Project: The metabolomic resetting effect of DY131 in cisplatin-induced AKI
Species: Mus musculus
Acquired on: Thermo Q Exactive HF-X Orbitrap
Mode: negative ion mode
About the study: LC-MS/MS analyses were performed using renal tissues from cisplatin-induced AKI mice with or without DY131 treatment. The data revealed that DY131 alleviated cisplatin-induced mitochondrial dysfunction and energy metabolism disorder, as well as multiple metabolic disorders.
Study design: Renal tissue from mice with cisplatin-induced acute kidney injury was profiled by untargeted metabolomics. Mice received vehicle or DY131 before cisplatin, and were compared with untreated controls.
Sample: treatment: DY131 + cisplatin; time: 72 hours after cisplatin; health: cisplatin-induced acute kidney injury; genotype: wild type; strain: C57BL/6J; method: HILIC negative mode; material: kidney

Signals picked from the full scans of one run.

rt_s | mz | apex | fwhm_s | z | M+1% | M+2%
46 | 115.002 | 5.6e5 | 7 | - | - | -
46 | 496.247 | 2.8e5 | 8 | 1 | 24 | -
47 | 135.944 | 3.1e6 | 13 | - | - | -
47 | 251.201 | 1.3e6 | 5 | - | - | -
47 | 771.515 | 1.2e6 | 5 | - | - | -
47 | 137.939 | 1.1e6 | 19 | - | - | -
47 | 95.951 | 1.1e6 | 17 | - | - | -
47 | 112.954 | 9.4e5 | 13 | - | - | -
47 | 241.216 | 8.5e5 | 5 | - | - | -
47 | 476.278 | 5.1e5 | 10 | 1 | 29 | -
47 | 325.183 | 2.8e5 | 17 | - | - | -
47 | 351.220 | 2.5e5 | 5 | - | - | -
48 | 227.201 | 4.8e6 | 4 | 1 | 13 | -
48 | 778.511 | 1.6e6 | 4 | 1 | 42 | -
48 | 225.185 | 1.3e6 | 4 | - | - | -
48 | 769.500 | 9.4e5 | 4 | 1 | 60 | -
48 | 233.939 | 8.3e5 | 4 | - | - | -
48 | 223.170 | 7.3e5 | 4 | - | - | -
48 | 235.936 | 6.3e5 | 4 | - | - | -
48 | 121.028 | 3.3e5 | 24 | - | - | -
49 | 776.496 | 3.1e6 | 4 | 1 | 45 | -
49 | 199.169 | 2.7e6 | 4 | 1 | 11 | -
49 | 148.039 | 7.8e5 | 14 | - | - | -
49 | 480.298 | 3.1e5 | 3 | - | - | -
50 | 177.039 | 2.0e6 | 5 | - | - | -
50 | 127.998 | 5.6e5 | 4 | - | - | -
50 | 107.049 | 4.9e5 | 4 | - | - | -
50 | 151.039 | 4.3e5 | 5 | - | - | -
50 | 197.154 | 3.8e5 | 4 | - | - | -
50 | 126.935 | 3.4e5 | 5 | - | - | -
50 | 146.023 | 3.3e5 | 15 | - | - | -
52 | 171.138 | 8.0e5 | 4 | - | - | -
53 | 141.016 | 5.0e5 | 16 | - | - | -
53 | 144.029 | 4.8e5 | 9 | - | - | -
53 | 157.122 | 1.7e6 | 6 | - | - | -
54 | 114.018 | 4.9e5 | 5 | - | - | -
54 | 265.056 | 3.8e5 | 5 | - | - | -
55 | 205.034 | 2.2e6 | 7 | 1 | 8 | -
55 | 83.024 | 3.2e5 | 49 | - | - | -
55 | 112.003 | 3.1e5 | 7 | - | - | -
